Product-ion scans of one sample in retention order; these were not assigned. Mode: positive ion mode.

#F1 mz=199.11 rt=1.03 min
103.94 ... 7; 115.98 ... 6; 117.94 ... 8; 119.93 ... 7; 131.97 ... 6; 134.95 ... 6; 136.56 ... 8; 137.89 ... 7; 156.96 ... 8; 158.96 ... 7; 174.97 ... 7; 178.95 ... 7; 182.96 ... 7; 199.10 ... 100

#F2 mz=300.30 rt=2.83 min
140.14 ... 14; 162.97 ... 13; 171.12 ... 9; 191.81 ... 4; 219.09 ... 5; 220.10 ... 8; 235.17 ... 7; 239.25 ... 4; 248.40 ... 4; 263.73 ... 4; 291.76 ... 5; 296.99 ... 4; 300.15 ... 5; 300.28 ... 100

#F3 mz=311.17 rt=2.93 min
136.97 ... 7; 146.69 ... 7; 214.99 ... 8; 230.56 ... 7; 230.96 ... 8; 232.99 ... 8; 248.98 ... 7; 254.11 ... 7; 271.10 ... 7; 285.94 ... 9; 290.18 ... 8; 293.19 ... 8; 309.14 ... 7; 311.14 ... 100

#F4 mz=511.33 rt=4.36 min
117.99 ... 9; 287.92 ... 8; 288.92 ... 9; 289.93 ... 7; 303.11 ... 8; 331.40 ... 10; 358.97 ... 8; 431.17 ... 8; 434.28 ... 8; 447.11 ... 9; 449.77 ... 8; 465.81 ... 8; 489.22 ... 9; 511.29 ... 100

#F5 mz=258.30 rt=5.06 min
176.01 ... 5; 179.97 ... 5; 189.09 ... 7; 195.00 ... 6; 210.91 ... 5; 218.00 ... 6; 219.10 ... 6; 235.42 ... 7; 238.19 ... 6; 245.11 ... 7; 256.26 ... 13; 258.10 ... 7; 258.14 ... 6; 258.28 ... 100

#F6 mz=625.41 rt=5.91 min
185.13 ... 5; 222.91 ... 5; 271.08 ... 6; 292.96 ... 6; 341.66 ... 5; 366.18 ... 6; 422.88 ... 5; 426.76 ... 5; 503.91 ... 5; 519.91 ... 5; 525.12 ... 6; 586.77 ... 5; 592.89 ... 6; 625.36 ... 100

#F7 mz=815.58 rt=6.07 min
246.07 ... 11; 331.18 ... 7; 368.91 ... 7; 371.17 ... 7; 436.82 ... 7; 497.14 ... 8; 571.47 ... 7; 692.94 ... 8; 729.40 ... 7; 742.83 ... 9; 760.83 ... 7; 771.97 ... 8; 811.54 ... 7; 815.51 ... 100

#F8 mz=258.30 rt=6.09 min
77.16 ... 6; 132.09 ... 7; 186.38 ... 5; 188.07 ... 7; 214.93 ... 5; 216.94 ... 6; 219.10 ... 6; 237.94 ... 6; 256.26 ... 6; 256.30 ... 10; 258.18 ... 7; 258.28 ... 100

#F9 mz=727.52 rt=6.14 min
128.95 ... 5; 155.07 ... 7; 158.96 ... 6; 159.97 ... 10; 226.95 ... 10; 338.31 ... 6; 343.90 ... 6; 391.19 ... 6; 582.93 ... 6; 658.76 ... 7; 674.27 ... 7; 723.51 ... 6; 727.28 ... 6; 727.46 ... 100

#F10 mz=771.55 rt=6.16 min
226.95 ... 6; 343.22 ... 5; 357.24 ... 4; 362.92 ... 6; 365.98 ... 4; 433.17 ... 4; 462.19 ... 4; 464.88 ... 4; 554.87 ... 4; 649.81 ... 4; 672.85 ... 4; 695.84 ... 4; 768.53 ... 9; 771.48 ... 100

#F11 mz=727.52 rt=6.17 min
214.12 ... 4; 316.04 ... 4; 322.90 ... 4; 356.93 ... 5; 375.20 ... 4; 421.23 ... 5; 463.82 ... 5; 480.24 ... 4; 638.00 ... 4; 641.34 ... 4; 655.38 ... 4; 657.35 ... 4; 724.52 ... 4; 727.46 ... 100

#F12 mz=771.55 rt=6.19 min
135.00 ... 4; 149.06 ... 4; 226.95 ... 7; 362.94 ... 4; 497.82 ... 4; 508.94 ... 4; 521.71 ... 4; 659.28 ... 4; 692.45 ... 4; 705.39 ... 4; 709.35 ... 5; 768.53 ... 4; 771.37 ... 4; 771.49 ... 100

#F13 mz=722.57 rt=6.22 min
165.10 ... 25; 177.11 ... 25; 199.09 ... 23; 227.94 ... 21; 247.20 ... 20; 271.16 ... 20; 291.24 ... 20; 327.94 ... 20; 361.18 ... 21; 480.81 ... 20; 604.73 ... 29; 705.47 ... 44; 706.49 ... 22; 722.50 ... 100

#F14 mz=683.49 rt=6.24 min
110.39 ... 2; 174.05 ... 2; 226.95 ... 2; 227.96 ... 2; 231.09 ... 2; 239.04 ... 2; 359.22 ... 2; 380.08 ... 3; 424.19 ... 2; 451.07 ... 2; 597.33 ... 2; 623.86 ... 2; 679.48 ... 2; 683.44 ... 100

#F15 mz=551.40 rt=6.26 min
122.06 ... 8; 134.09 ... 9; 186.09 ... 9; 200.95 ... 9; 215.09 ... 10; 254.47 ... 7; 271.15 ... 10; 354.90 ... 10; 371.94 ... 9; 395.27 ... 8; 526.99 ... 14; 537.51 ... 9; 546.54 ... 9; 551.35 ... 100

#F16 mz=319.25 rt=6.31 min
165.90 ... 6; 175.15 ... 9; 176.95 ... 6; 184.98 ... 6; 193.89 ... 6; 217.94 ... 6; 234.90 ... 7; 259.29 ... 7; 300.28 ... 11; 317.12 ... 8; 317.21 ... 12; 319.14 ... 9; 319.18 ... 6; 319.22 ... 100

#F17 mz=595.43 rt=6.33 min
171.07 ... 2; 175.08 ... 2; 203.13 ... 2; 213.11 ... 2; 227.13 ... 2; 230.12 ... 2; 243.13 ... 2; 329.50 ... 2; 331.17 ... 2; 469.23 ... 3; 509.28 ... 2; 526.88 ... 2; 575.40 ... 2; 595.38 ... 100

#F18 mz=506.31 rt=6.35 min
108.20 ... 3; 133.06 ... 6; 164.11 ... 7; 165.11 ... 3; 192.10 ... 7; 210.12 ... 4; 279.21 ... 3; 392.98 ... 3; 421.22 ... 3; 434.14 ... 2; 434.24 ... 5; 454.15 ... 2; 470.30 ... 3; 506.26 ... 100

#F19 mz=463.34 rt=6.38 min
76.20 ... 10; 144.48 ... 8; 156.08 ... 10; 262.18 ... 8; 329.24 ... 8; 335.20 ... 9; 337.18 ... 8; 338.16 ... 7; 353.20 ... 13; 377.19 ... 10; 378.20 ... 8; 380.25 ... 7; 423.21 ... 8; 463.30 ... 100

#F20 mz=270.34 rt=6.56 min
75.98 ... 4; 155.18 ... 5; 158.96 ... 6; 158.98 ... 7; 161.00 ... 6; 220.09 ... 6; 248.62 ... 5; 251.20 ... 4; 253.64 ... 4; 255.11 ... 5; 258.03 ... 4; 265.10 ... 5; 266.39 ... 6; 270.32 ... 100

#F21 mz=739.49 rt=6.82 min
129.99 ... 5; 159.12 ... 5; 159.97 ... 6; 226.95 ... 13; 233.15 ... 5; 243.94 ... 6; 319.06 ... 6; 344.92 ... 5; 498.89 ... 6; 607.36 ... 5; 629.27 ... 5; 649.14 ... 5; 729.81 ... 5; 739.42 ... 100

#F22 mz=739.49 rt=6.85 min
226.95 ... 6; 270.98 ... 5; 288.92 ... 6; 411.17 ... 5; 485.29 ... 6; 598.71 ... 5; 608.34 ... 6; 642.75 ... 5; 654.29 ... 5; 737.41 ... 6; 737.57 ... 6; 739.33 ... 5; 739.43 ... 100; 739.55 ... 6

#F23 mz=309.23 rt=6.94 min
79.38 ... 8; 132.99 ... 7; 135.05 ... 7; 149.02 ... 6; 169.87 ... 7; 183.18 ... 6; 223.09 ... 6; 229.07 ... 8; 235.62 ... 8; 243.09 ... 7; 250.71 ... 8; 309.13 ... 7; 309.20 ... 100; 309.30 ... 7

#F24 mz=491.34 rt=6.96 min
162.95 ... 8; 242.02 ... 7; 285.96 ... 7; 288.92 ... 13; 308.87 ... 6; 356.91 ... 8; 375.24 ... 9; 380.19 ... 7; 418.36 ... 6; 423.15 ... 7; 475.44 ... 6; 489.33 ... 7; 491.30 ... 100; 491.61 ... 6

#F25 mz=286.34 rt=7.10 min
51.24 ... 2; 86.41 ... 2; 98.43 ... 2; 105.07 ... 2; 121.10 ... 3; 160.95 ... 2; 190.87 ... 3; 209.11 ... 2; 267.24 ... 3; 268.30 ... 5; 268.33 ... 2; 284.29 ... 4; 284.33 ... 14; 286.31 ... 100

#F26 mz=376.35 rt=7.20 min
107.20 ... 9; 190.97 ... 7; 260.18 ... 9; 264.90 ... 7; 298.32 ... 8; 301.34 ... 9; 318.33 ... 9; 376.17 ... 10; 376.24 ... 11; 376.32 ... 100

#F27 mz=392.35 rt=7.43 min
164.11 ... 5; 178.12 ... 5; 192.14 ... 6; 220.16 ... 6; 221.18 ... 32; 222.18 ... 8; 236.16 ... 9; 250.18 ... 12; 251.18 ... 6; 264.19 ... 5; 290.21 ... 5; 374.30 ... 16; 375.31 ... 6; 392.31 ... 100

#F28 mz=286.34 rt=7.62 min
65.68 ... 6; 95.08 ... 6; 130.75 ... 7; 144.98 ... 6; 201.08 ... 7; 209.12 ... 7; 211.15 ... 5; 215.10 ... 5; 223.21 ... 6; 249.03 ... 6; 257.23 ... 7; 268.30 ... 8; 284.29 ... 17; 286.31 ... 100

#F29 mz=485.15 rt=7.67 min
220.94 ... 9; 243.14 ... 11; 251.23 ... 9; 337.16 ... 8; 350.89 ... 9; 418.03 ... 9; 449.25 ... 9; 455.83 ... 8; 474.81 ... 8; 482.27 ... 13; 482.31 ... 10; 485.03 ... 14; 485.11 ... 100; 485.29 ... 10

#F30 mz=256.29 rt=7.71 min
80.04 ... 4; 132.54 ... 6; 133.08 ... 4; 135.05 ... 5; 146.35 ... 5; 149.13 ... 5; 152.15 ... 5; 173.14 ... 5; 185.76 ... 4; 189.17 ... 5; 195.14 ... 4; 240.11 ... 4; 254.06 ... 5; 256.26 ... 100

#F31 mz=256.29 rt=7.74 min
73.16 ... 3; 81.17 ... 3; 103.08 ... 3; 119.90 ... 2; 179.14 ... 3; 190.16 ... 3; 193.17 ... 3; 193.99 ... 3; 195.91 ... 3; 196.41 ... 3; 211.12 ... 4; 214.92 ... 3; 230.15 ... 3; 256.26 ... 100

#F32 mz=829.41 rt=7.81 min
216.92 ... 8; 241.04 ... 8; 289.92 ... 10; 362.94 ... 9; 414.27 ... 8; 430.91 ... 8; 598.75 ... 8; 727.80 ... 8; 733.72 ... 8; 766.67 ... 8; 785.84 ... 9; 825.98 ... 8; 829.34 ... 100; 829.47 ... 20

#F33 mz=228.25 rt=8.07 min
105.94 ... 6; 141.99 ... 5; 145.93 ... 10; 149.02 ... 6; 158.96 ... 5; 166.11 ... 5; 169.60 ... 5; 186.96 ... 6; 187.96 ... 6; 198.11 ... 5; 208.54 ... 5; 210.22 ... 10; 226.13 ... 5; 228.23 ... 100

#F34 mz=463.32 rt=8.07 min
110.11 ... 54; 131.07 ... 68; 136.10 ... 71; 233.68 ... 58; 242.28 ... 86; 292.90 ... 54; 334.72 ... 65; 351.85 ... 66; 384.88 ... 52; 434.91 ... 52; 460.29 ... 78; 463.18 ... 69; 463.29 ... 100; 463.36 ... 71

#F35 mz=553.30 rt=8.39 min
119.08 ... 5; 157.08 ... 6; 174.08 ... 5; 216.92 ... 6; 262.87 ... 7; 419.18 ... 5; 420.19 ... 5; 430.26 ... 6; 486.72 ... 5; 495.54 ... 5; 551.35 ... 21; 553.26 ... 100; 553.32 ... 5; 553.39 ... 7

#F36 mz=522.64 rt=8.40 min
149.02 ... 10; 192.08 ... 8; 276.15 ... 11; 374.88 ... 8; 418.96 ... 9; 424.47 ... 11; 437.81 ... 8; 449.81 ... 7; 460.20 ... 6; 520.72 ... 6; 522.60 ... 100

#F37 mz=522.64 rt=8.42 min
129.05 ... 5; 177.05 ... 5; 252.87 ... 7; 270.30 ... 6; 340.90 ... 5; 357.16 ... 6; 362.15 ... 6; 412.76 ... 5; 456.85 ... 6; 456.94 ... 5; 507.50 ... 6; 522.24 ... 7; 522.31 ... 5; 522.60 ... 100

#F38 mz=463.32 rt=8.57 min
155.97 ... 35; 201.07 ... 30; 214.15 ... 30; 242.29 ... 35; 274.89 ... 31; 325.86 ... 32; 361.01 ... 35; 415.18 ... 30; 428.45 ... 32; 461.27 ... 51; 461.32 ... 30; 463.18 ... 31; 463.29 ... 100; 463.33 ... 58

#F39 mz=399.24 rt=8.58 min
129.99 ... 6; 223.10 ... 7; 254.71 ... 4; 296.16 ... 4; 307.87 ... 7; 308.96 ... 4; 317.96 ... 4; 339.29 ... 6; 351.30 ... 5; 361.24 ... 5; 397.24 ... 5; 399.21 ... 100; 399.30 ... 11; 399.42 ... 4

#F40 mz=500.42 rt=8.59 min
158.96 ... 10; 163.04 ... 10; 188.60 ... 9; 226.95 ... 26; 291.23 ... 10; 294.94 ... 17; 359.21 ... 9; 371.26 ... 9; 377.86 ... 9; 463.27 ... 10; 464.77 ... 10; 497.79 ... 10; 498.31 ... 11; 500.38 ... 100

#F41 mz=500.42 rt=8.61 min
131.07 ... 4; 158.96 ... 5; 226.95 ... 13; 233.11 ... 4; 264.29 ... 5; 287.90 ... 4; 324.11 ... 4; 341.05 ... 6; 362.93 ... 6; 376.97 ... 4; 388.86 ... 5; 458.94 ... 5; 465.25 ... 5; 500.38 ... 100

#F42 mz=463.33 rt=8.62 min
216.93 ... 36; 243.28 ... 48; 247.11 ... 35; 256.23 ... 36; 347.26 ... 35; 358.20 ... 35; 394.12 ... 38; 394.93 ... 39; 422.24 ... 46; 461.13 ... 34; 461.64 ... 40; 461.79 ... 43; 463.17 ... 47; 463.30 ... 100

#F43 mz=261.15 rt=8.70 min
152.06 ... 7; 163.07 ... 6; 172.12 ... 9; 215.60 ... 7; 219.10 ... 10; 224.12 ... 7; 225.10 ... 8; 241.92 ... 8; 259.11 ... 7; 259.28 ... 5; 261.13 ... 100

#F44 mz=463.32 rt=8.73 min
109.10 ... 19; 156.11 ... 21; 237.18 ... 18; 270.97 ... 17; 311.02 ... 19; 345.25 ... 22; 373.21 ... 18; 393.20 ... 18; 421.36 ... 21; 460.34 ... 19; 461.27 ... 19; 461.31 ... 28; 463.19 ... 17; 463.30 ... 100

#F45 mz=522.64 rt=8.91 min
158.97 ... 3; 173.08 ... 3; 252.19 ... 4; 270.31 ... 12; 320.89 ... 4; 388.85 ... 4; 392.34 ... 4; 451.40 ... 4; 456.36 ... 3; 498.48 ... 3; 501.28 ... 4; 504.59 ... 3; 520.32 ... 3; 522.60 ... 100

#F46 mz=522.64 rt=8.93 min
184.89 ... 4; 185.11 ... 3; 220.93 ... 2; 249.92 ... 3; 381.29 ... 2; 406.85 ... 3; 441.26 ... 3; 442.21 ... 3; 485.29 ... 2; 520.33 ... 4; 520.38 ... 3; 520.57 ... 3; 522.31 ... 3; 522.60 ... 100

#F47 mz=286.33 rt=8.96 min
109.10 ... 6; 109.69 ... 6; 114.12 ... 8; 145.01 ... 5; 209.08 ... 9; 220.94 ... 10; 230.86 ... 5; 231.90 ... 5; 268.30 ... 5; 283.76 ... 6; 283.85 ... 5; 284.29 ... 100; 286.31 ... 56

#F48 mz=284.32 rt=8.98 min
116.10 ... 3; 139.15 ... 4; 167.15 ... 3; 179.05 ... 4; 197.12 ... 3; 218.92 ... 3; 229.16 ... 4; 239.16 ... 3; 243.26 ... 3; 260.17 ... 4; 268.30 ... 6; 269.30 ... 3; 282.28 ... 5; 284.30 ... 100

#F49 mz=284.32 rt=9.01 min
102.09 ... 3; 104.94 ... 4; 134.00 ... 3; 138.25 ... 4; 144.98 ... 3; 149.14 ... 4; 175.96 ... 4; 181.42 ... 4; 183.22 ... 4; 198.22 ... 3; 245.16 ... 3; 260.08 ... 4; 282.28 ... 3; 284.30 ... 100

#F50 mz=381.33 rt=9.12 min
86.61 ... 8; 105.58 ... 7; 109.10 ... 31; 110.10 ... 8; 132.99 ... 7; 171.07 ... 8; 175.95 ... 11; 195.12 ... 9; 305.19 ... 8; 305.91 ... 7; 318.89 ... 7; 321.04 ... 7; 381.21 ... 8; 381.30 ... 100

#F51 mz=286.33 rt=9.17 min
150.03 ... 5; 220.94 ... 6; 245.88 ... 7; 266.19 ... 9; 284.29 ... 11; 284.30 ... 12; 286.31 ... 100

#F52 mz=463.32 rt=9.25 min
178.14 ... 28; 183.03 ... 32; 213.08 ... 31; 226.95 ... 32; 242.28 ... 39; 305.16 ... 38; 324.86 ... 29; 391.20 ... 28; 395.81 ... 30; 436.72 ... 30; 451.16 ... 27; 461.20 ... 32; 461.30 ... 31; 463.29 ... 100

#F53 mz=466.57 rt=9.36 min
149.06 ... 2; 191.06 ... 2; 242.28 ... 3; 243.29 ... 4; 265.96 ... 2; 270.32 ... 2; 386.24 ... 2; 402.54 ... 2; 463.16 ... 2; 463.28 ... 5; 463.39 ... 2; 463.77 ... 2; 464.29 ... 2; 466.53 ... 100

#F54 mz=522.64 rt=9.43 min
181.96 ... 2; 250.88 ... 3; 270.32 ... 7; 271.33 ... 3; 320.87 ... 2; 388.84 ... 2; 419.36 ... 2; 421.84 ... 3; 455.29 ... 3; 457.32 ... 3; 484.34 ... 2; 520.47 ... 2; 522.37 ... 2; 522.60 ... 100

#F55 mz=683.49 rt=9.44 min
94.04 ... 8; 176.02 ... 16; 228.95 ... 9; 257.19 ... 11; 347.19 ... 9; 420.88 ... 9; 430.90 ... 11; 494.88 ... 9; 529.32 ... 9; 617.30 ... 9; 663.50 ... 9; 672.91 ... 9; 681.44 ... 9; 683.43 ... 100

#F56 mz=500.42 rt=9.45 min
177.08 ... 1; 184.89 ... 1; 226.95 ... 10; 252.88 ... 2; 303.90 ... 1; 320.87 ... 1; 362.93 ... 2; 382.09 ... 1; 386.81 ... 1; 418.04 ... 1; 430.91 ... 1; 498.81 ... 1; 500.38 ... 100; 500.66 ... 2

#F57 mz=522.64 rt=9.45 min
85.50 ... 2; 195.07 ... 2; 199.62 ... 2; 252.87 ... 2; 268.50 ... 2; 354.20 ... 2; 494.08 ... 2; 505.19 ... 2; 520.22 ... 2; 520.29 ... 2; 520.83 ... 2; 522.31 ... 4; 522.60 ... 100; 522.80 ... 2

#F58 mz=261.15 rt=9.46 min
131.00 ... 6; 238.45 ... 8; 259.09 ... 7; 259.12 ... 8; 259.28 ... 10; 261.09 ... 8; 261.13 ... 100

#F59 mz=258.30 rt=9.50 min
113.17 ... 23; 129.98 ... 30; 133.50 ... 26; 156.60 ... 26; 172.08 ... 24; 189.53 ... 28; 256.26 ... 70; 258.28 ... 100

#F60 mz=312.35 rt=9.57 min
106.95 ... 5; 135.00 ... 3; 135.04 ... 3; 141.59 ... 3; 149.06 ... 3; 179.61 ... 4; 197.61 ... 4; 209.15 ... 4; 303.61 ... 4; 310.22 ... 4; 310.31 ... 8; 312.23 ... 3; 312.33 ... 100

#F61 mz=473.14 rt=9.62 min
116.05 ... 16; 128.14 ... 15; 171.01 ... 12; 172.12 ... 35; 174.11 ... 16; 200.95 ... 15; 270.02 ... 10; 286.03 ... 13; 471.11 ... 100; 471.29 ... 11; 473.10 ... 84; 473.20 ... 10; 473.34 ... 23; 473.40 ... 10

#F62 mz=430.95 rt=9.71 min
158.96 ... 14; 184.89 ... 7; 226.95 ... 100; 275.11 ... 6; 295.73 ... 8; 311.29 ... 7; 314.85 ... 7; 320.86 ... 10; 399.73 ... 7; 428.00 ... 10; 428.25 ... 7; 428.38 ... 7; 429.17 ... 6; 429.32 ... 24

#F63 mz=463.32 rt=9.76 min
154.57 ... 19; 161.13 ... 17; 165.99 ... 20; 226.95 ... 18; 240.89 ... 17; 242.28 ... 20; 257.96 ... 16; 309.13 ... 22; 327.24 ... 20; 380.10 ... 19; 393.21 ... 36; 461.17 ... 18; 461.78 ... 19; 463.30 ... 100

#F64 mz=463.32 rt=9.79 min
169.88 ... 23; 200.96 ... 38; 226.96 ... 29; 276.15 ... 33; 277.92 ... 26; 310.84 ... 27; 311.05 ... 23; 325.86 ... 24; 351.70 ... 27; 373.76 ... 23; 375.17 ... 25; 390.23 ... 41; 430.92 ... 26; 463.28 ... 100

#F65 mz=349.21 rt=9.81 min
218.17 ... 7; 227.05 ... 8; 282.91 ... 7; 307.26 ... 10; 347.17 ... 14; 347.27 ... 10; 349.18 ... 100; 349.25 ... 8

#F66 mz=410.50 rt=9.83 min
173.08 ... 9; 186.22 ... 8; 208.96 ... 10; 272.98 ... 9; 298.92 ... 8; 309.21 ... 10; 327.94 ... 9; 329.23 ... 9; 341.21 ... 13; 346.78 ... 10; 408.30 ... 9; 410.47 ... 100; 410.57 ... 8

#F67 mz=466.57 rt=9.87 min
129.99 ... 8; 158.96 ... 4; 159.97 ... 5; 185.07 ... 5; 185.89 ... 5; 215.25 ... 5; 226.95 ... 5; 242.28 ... 8; 265.96 ... 7; 329.27 ... 5; 463.30 ... 6; 463.78 ... 12; 464.30 ... 6; 466.54 ... 100

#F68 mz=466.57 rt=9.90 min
197.97 ... 4; 215.06 ... 4; 228.96 ... 4; 241.48 ... 5; 264.92 ... 4; 339.22 ... 4; 373.20 ... 4; 427.30 ... 4; 463.29 ... 6; 463.77 ... 5; 463.98 ... 4; 464.28 ... 5; 464.80 ... 4; 466.53 ... 100

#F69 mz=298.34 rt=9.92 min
56.07 ... 2; 162.01 ... 2; 163.11 ... 2; 184.89 ... 2; 185.90 ... 3; 197.13 ... 2; 231.08 ... 2; 240.25 ... 2; 257.36 ... 2; 258.29 ... 3; 266.59 ... 2; 296.29 ... 2; 298.13 ... 2; 298.31 ... 100

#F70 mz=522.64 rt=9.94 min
98.99 ... 1; 184.89 ... 2; 270.32 ... 3; 320.86 ... 2; 337.16 ... 1; 432.89 ... 2; 455.30 ... 2; 485.79 ... 1; 488.34 ... 2; 488.37 ... 2; 491.24 ... 1; 498.91 ... 1; 503.31 ... 2; 522.60 ... 100

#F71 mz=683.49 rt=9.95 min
106.95 ... 8; 226.95 ... 12; 244.92 ... 6; 265.96 ... 6; 271.15 ... 6; 385.23 ... 9; 607.41 ... 7; 641.67 ... 7; 652.08 ... 6; 683.37 ... 6; 683.43 ... 100; 683.49 ... 8; 683.58 ... 7; 683.66 ... 8

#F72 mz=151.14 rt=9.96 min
49.37 ... 12; 61.48 ... 17; 68.91 ... 19; 105.07 ... 18; 120.08 ... 13; 121.07 ... 12; 134.10 ... 57; 135.10 ... 73; 136.11 ... 15; 151.13 ... 100

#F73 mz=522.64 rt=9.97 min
181.16 ... 1; 231.09 ... 1; 240.28 ... 1; 253.06 ... 1; 270.31 ... 3; 317.90 ... 1; 382.26 ... 1; 411.84 ... 1; 432.84 ... 1; 488.33 ... 1; 490.81 ... 1; 519.82 ... 1; 522.25 ... 1; 522.60 ... 100

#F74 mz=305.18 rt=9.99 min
117.09 ... 4; 129.99 ... 5; 149.02 ... 4; 161.53 ... 5; 172.10 ... 4; 240.91 ... 6; 267.89 ... 4; 274.14 ... 5; 299.89 ... 5; 302.67 ... 4; 303.11 ... 12; 303.15 ... 7; 305.16 ... 100; 305.30 ... 5

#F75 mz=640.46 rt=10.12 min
158.97 ... 27; 165.02 ... 26; 216.92 ... 26; 226.96 ... 68; 244.98 ... 27; 295.21 ... 32; 367.08 ... 27; 461.18 ... 32; 488.87 ... 29; 554.72 ... 28; 569.32 ... 26; 638.39 ... 37; 640.41 ... 100; 640.59 ... 34

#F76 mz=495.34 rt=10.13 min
179.14 ... 2; 226.95 ... 15; 362.93 ... 4; 380.87 ... 2; 424.86 ... 2; 427.83 ... 2; 452.48 ... 3; 492.54 ... 4; 493.31 ... 3; 493.55 ... 3; 495.25 ... 3; 495.30 ... 100; 495.57 ... 5; 495.68 ... 2

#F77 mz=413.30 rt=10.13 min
130.16 ... 8; 130.97 ... 7; 147.11 ... 7; 172.12 ... 6; 253.48 ... 8; 265.70 ... 6; 349.19 ... 6; 380.29 ... 7; 410.47 ... 30; 411.22 ... 6; 411.33 ... 6; 411.47 ... 10; 413.26 ... 100; 413.31 ... 14

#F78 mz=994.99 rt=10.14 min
158.96 ... 6; 226.95 ... 13; 362.92 ... 6; 430.92 ... 5; 522.52 ... 4; 522.60 ... 100; 523.60 ... 48; 524.61 ... 10; 609.41 ... 4; 634.90 ... 5; 809.89 ... 5; 855.86 ... 6; 932.35 ... 5; 994.90 ... 5

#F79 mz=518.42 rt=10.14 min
168.10 ... 15; 199.10 ... 18; 249.07 ... 26; 270.31 ... 26; 305.13 ... 38; 361.19 ... 51; 362.20 ... 25; 417.26 ... 30; 418.25 ... 17; 473.32 ... 100; 474.32 ... 46; 502.34 ... 15; 516.54 ... 16; 518.36 ... 27

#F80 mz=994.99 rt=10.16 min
226.95 ... 15; 294.94 ... 6; 362.92 ... 6; 388.85 ... 7; 468.89 ... 6; 473.31 ... 6; 498.90 ... 7; 518.38 ... 8; 519.36 ... 7; 522.60 ... 100; 523.60 ... 42; 524.60 ... 18; 600.75 ... 7; 634.88 ... 6

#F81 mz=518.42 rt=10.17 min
249.07 ... 33; 270.31 ... 28; 305.13 ... 96; 361.19 ... 39; 362.20 ... 21; 376.13 ... 18; 417.26 ... 26; 451.38 ... 100; 452.39 ... 20; 473.32 ... 100; 474.32 ... 46; 501.36 ... 20; 518.34 ... 35; 518.38 ... 30

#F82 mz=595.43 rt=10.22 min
220.94 ... 10; 232.13 ... 13; 248.80 ... 12; 298.31 ... 11; 321.86 ... 10; 388.85 ... 13; 479.93 ... 12; 499.90 ... 11; 509.27 ... 10; 554.87 ... 10; 592.40 ... 14; 592.87 ... 10; 593.36 ... 17; 595.38 ... 100

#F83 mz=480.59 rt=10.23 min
72.88 ... 3; 143.00 ... 3; 190.40 ... 3; 226.95 ... 4; 242.28 ... 3; 254.28 ... 4; 256.30 ... 3; 288.22 ... 3; 411.22 ... 3; 419.09 ... 3; 434.34 ... 3; 460.28 ... 3; 478.78 ... 3; 480.55 ... 100

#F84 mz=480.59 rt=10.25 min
165.09 ... 3; 195.56 ... 2; 199.09 ... 2; 225.12 ... 2; 302.82 ... 2; 311.18 ... 2; 336.36 ... 2; 353.13 ... 2; 450.67 ... 2; 460.02 ... 2; 477.06 ... 3; 478.55 ... 2; 480.36 ... 2; 480.55 ... 100

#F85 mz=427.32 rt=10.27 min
158.96 ... 20; 216.75 ... 11; 226.95 ... 100; 294.93 ... 11; 295.31 ... 9; 310.83 ... 8; 391.21 ... 9; 424.29 ... 11; 424.49 ... 19; 425.30 ... 20; 425.49 ... 15; 427.22 ... 16; 427.28 ... 57; 427.33 ... 12

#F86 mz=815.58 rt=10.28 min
122.00 ... 10; 147.01 ... 10; 220.94 ... 12; 229.96 ... 10; 262.90 ... 9; 362.92 ... 13; 413.27 ... 11; 430.92 ... 22; 451.98 ... 9; 476.97 ... 10; 481.00 ... 8; 540.89 ... 23; 727.25 ... 11; 815.52 ... 100

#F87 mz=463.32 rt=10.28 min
150.13 ... 36; 199.09 ... 26; 226.95 ... 27; 242.28 ... 27; 343.28 ... 27; 393.21 ... 33; 400.71 ... 34; 461.26 ... 29; 461.32 ... 40; 461.38 ... 31; 461.72 ... 39; 463.28 ... 100; 463.29 ... 80; 463.37 ... 31

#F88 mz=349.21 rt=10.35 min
149.03 ... 7; 218.17 ... 4; 237.12 ... 4; 347.14 ... 10; 347.19 ... 4; 347.25 ... 4; 347.69 ... 6; 349.18 ... 100; 349.25 ... 4; 349.33 ... 4

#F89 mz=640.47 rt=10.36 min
98.13 ... 21; 171.06 ... 19; 226.95 ... 45; 227.14 ... 21; 278.84 ... 19; 298.29 ... 20; 337.99 ... 25; 459.28 ... 26; 471.93 ... 19; 559.38 ... 18; 608.29 ... 22; 621.67 ... 19; 636.59 ... 20; 640.41 ... 100

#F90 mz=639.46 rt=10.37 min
165.02 ... 8; 226.95 ... 6; 232.10 ... 7; 283.25 ... 6; 283.29 ... 7; 295.01 ... 7; 297.10 ... 6; 310.28 ... 7; 312.63 ... 8; 364.93 ... 6; 371.16 ... 6; 432.92 ... 7; 637.36 ... 12; 639.41 ... 100

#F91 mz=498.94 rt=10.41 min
158.96 ... 13; 226.95 ... 100; 252.88 ... 7; 295.95 ... 7; 320.86 ... 7; 362.93 ... 10; 397.15 ... 9; 412.21 ... 7; 430.91 ... 14; 455.31 ... 10; 496.26 ... 10; 496.57 ... 9; 496.83 ... 7; 497.23 ... 9

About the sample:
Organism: Cyanobacteria
MS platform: maXis
Preparation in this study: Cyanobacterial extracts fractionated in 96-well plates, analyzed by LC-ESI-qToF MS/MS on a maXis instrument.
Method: LC-ESI-qToF MS/MS, maXis
Title: Cyanobacteria
